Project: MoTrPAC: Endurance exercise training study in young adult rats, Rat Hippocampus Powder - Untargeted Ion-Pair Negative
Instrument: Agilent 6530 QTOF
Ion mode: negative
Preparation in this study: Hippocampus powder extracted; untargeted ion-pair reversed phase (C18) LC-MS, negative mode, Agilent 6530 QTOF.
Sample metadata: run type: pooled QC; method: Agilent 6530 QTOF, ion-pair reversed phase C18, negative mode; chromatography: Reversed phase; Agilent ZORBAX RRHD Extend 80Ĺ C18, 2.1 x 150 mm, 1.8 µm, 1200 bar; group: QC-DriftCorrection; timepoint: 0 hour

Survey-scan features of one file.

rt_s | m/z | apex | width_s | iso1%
835 | 656.831 | 3.8e3 | 72 | -
835 | 795.048 | 1.4e3 | 6 | -
835 | 810.040 | 1.3e3 | 20 | -
835 | 770.044 | 1.2e3 | 12 | -
835 | 551.026 | 1.2e3 | 22 | -
835 | 752.054 | 1.1e3 | 11 | -
835 | 683.016 | 1.1e3 | 8 | -
835 | 882.055 | 1.1e3 | 6 | -
836 | 473.220 | 3.8e3 | 21 | -
836 | 826.040 | 1.6e3 | 8 | -
836 | 919.025 | 1.4e3 | 22 | -
836 | 763.021 | 1.4e3 | 8 | -
836 | 738.045 | 1.3e3 | 6 | -
836 | 870.085 | 1.2e3 | 11 | -
836 | 1079.059 | 1.1e3 | 10 | -
837 | 486.875 | 3.4e3 | 61 | -
837 | 729.020 | 1.4e3 | 14 | -
837 | 782.041 | 1.1e3 | 9 | -
837 | 831.049 | 1.1e3 | 8 | -
838 | 468.284 | 2.8e3 | 21 | -
838 | 1093.057 | 1.4e3 | 10 | -
838 | 803.034 | 1.3e3 | 10 | -
838 | 693.017 | 1.2e3 | 6 | -
838 | 762.031 | 1.1e3 | 9 | -
838 | 1129.062 | 1.0e3 | 5 | -
838 | 490.238 | 1.0e3 | 5 | -
839 | 1073.052 | 1.6e3 | 9 | -
839 | 1197.066 | 1.4e3 | 11 | -
839 | 784.051 | 1.3e3 | 9 | -
839 | 474.222 | 1.3e3 | 13 | -
839 | 1097.055 | 1.2e3 | 12 | -
839 | 1019.054 | 1.1e3 | 7 | -
840 | 1085.064 | 1.9e3 | 6 | -
840 | 1141.055 | 1.5e3 | 9 | -
840 | 1175.062 | 1.4e3 | 7 | -
840 | 408.275 | 1.4e3 | 4 | -
840 | 855.043 | 1.1e3 | 10 | -
841 | 401.338 | 1.8e3 | 11 | -
841 | 479.265 | 1.7e3 | 5 | -
841 | 1121.057 | 1.4e3 | 20 | -
841 | 1077.054 | 1.4e3 | 8 | -
841 | 931.055 | 1.1e3 | 24 | -
841 | 949.054 | 1.0e3 | 7 | -
842 | 1191.062 | 1.7e3 | 11 | -
842 | 1145.066 | 1.7e3 | 7 | -
842 | 542.319 | 1.5e3 | 9 | -
842 | 979.032 | 1.2e3 | 9 | -
842 | 918.051 | 1.1e3 | 7 | -
843 | 1117.048 | 2.2e3 | 24 | -
843 | 1151.055 | 1.9e3 | 21 | -
843 | 993.044 | 1.6e3 | 16 | -
843 | 1089.043 | 1.6e3 | 18 | -
843 | 1082.057 | 1.5e3 | 13 | -
843 | 1031.042 | 1.5e3 | 17 | -
843 | 496.313 | 1.4e3 | 11 | -
843 | 595.995 | 1.2e3 | 21 | -
843 | 943.037 | 1.2e3 | 7 | -
843 | 1037.034 | 1.1e3 | 5 | -
843 | 934.039 | 1.1e3 | 11 | -
843 | 757.041 | 1.1e3 | 6 | -
843 | 802.048 | 1.1e3 | 5 | -
843 | 407.266 | 1.1e3 | 6 | -
843 | 917.034 | 1.0e3 | 7 | -
844 | 996.740 | 4.5e3 | 27 | -
844 | 911.762 | 4.3e3 | 37 | -
844 | 826.785 | 4.1e3 | 67 | -
844 | 1175.051 | 2.0e3 | 7 | -
844 | 1161.057 | 1.9e3 | 17 | -
844 | 1148.056 | 1.2e3 | 8 | -
844 | 1019.034 | 1.2e3 | 8 | -
844 | 926.040 | 1.1e3 | 9 | -
845 | 1189.061 | 1.9e3 | 22 | 73
845 | 1057.040 | 1.9e3 | 21 | -
845 | 1103.039 | 1.9e3 | 11 | -
845 | 1149.052 | 1.8e3 | 14 | -
845 | 1055.045 | 1.7e3 | 21 | -
845 | 1033.040 | 1.7e3 | 6 | -
845 | 1007.038 | 1.5e3 | 23 | -
845 | 1079.049 | 1.5e3 | 6 | -
845 | 1188.059 | 1.5e3 | 18 | -
845 | 969.029 | 1.4e3 | 10 | -
845 | 1116.053 | 1.3e3 | 10 | -
845 | 1166.064 | 1.1e3 | 8 | -
845 | 1006.050 | 1.1e3 | 10 | -
845 | 799.028 | 1.0e3 | 8 | -
846 | 1157.049 | 2.3e3 | 19 | -
846 | 1085.046 | 1.8e3 | 5 | -
846 | 985.024 | 1.8e3 | 18 | -
846 | 1197.052 | 1.7e3 | 13 | -
846 | 1067.042 | 1.7e3 | 18 | -
846 | 1105.051 | 1.7e3 | 15 | 108
846 | 1101.056 | 1.6e3 | 11 | 88
846 | 999.041 | 1.5e3 | 11 | -
846 | 840.038 | 1.5e3 | 11 | -
846 | 957.040 | 1.2e3 | 6 | -
846 | 1028.051 | 1.2e3 | 9 | -
846 | 958.045 | 1.2e3 | 6 | -
846 | 1017.043 | 1.2e3 | 12 | -
846 | 1178.066 | 1.2e3 | 14 | -
846 | 875.031 | 1.1e3 | 10 | -
